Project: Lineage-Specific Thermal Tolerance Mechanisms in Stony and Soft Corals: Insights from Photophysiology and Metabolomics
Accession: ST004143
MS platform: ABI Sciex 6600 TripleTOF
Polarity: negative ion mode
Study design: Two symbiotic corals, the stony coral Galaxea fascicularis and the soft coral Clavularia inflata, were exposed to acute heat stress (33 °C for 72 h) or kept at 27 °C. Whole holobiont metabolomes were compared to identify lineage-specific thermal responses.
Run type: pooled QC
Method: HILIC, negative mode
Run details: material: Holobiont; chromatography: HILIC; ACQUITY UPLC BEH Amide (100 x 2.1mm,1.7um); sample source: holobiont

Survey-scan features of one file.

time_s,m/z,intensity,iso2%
345,146.082,1.1e4,-
345,220.119,1.0e4,-
345,222.098,3.4e3,-
345,101.024,2.5e3,-
345,160.097,2.4e3,-
346,186.088,9.4e3,-
346,118.050,5.5e3,-
346,428.285,3.2e3,-
346,168.077,2.5e3,-
347,221.059,3.7e3,-
347,407.154,3.6e3,-
347,505.208,3.5e3,-
347,93.045,3.3e3,-
347,330.166,3.0e3,-
347,137.035,2.8e3,-
347,556.344,2.8e3,-
347,421.171,1.1e4,-
347,218.030,7.6e3,-
347,258.182,7.1e3,-
347,196.109,4.9e3,-
347,365.134,3.6e3,-
348,185.056,1.2e4,-
348,509.185,2.6e3,-
348,167.046,2.2e3,-
349,149.072,7.6e3,-
349,60.993,6.5e3,-
349,179.979,5.7e3,-
349,114.056,4.1e3,-
349,629.359,3.1e3,-
349,325.094,2.7e3,-
349,265.079,2.3e3,-
349,167.082,2.3e3,-
349,225.088,6.0e3,-
349,319.112,3.3e3,-
349,600.336,2.4e3,-
349,627.380,2.3e3,-
350,339.035,7.2e3,-
350,399.052,5.0e3,-
350,316.051,4.4e3,-
350,421.028,3.2e3,-
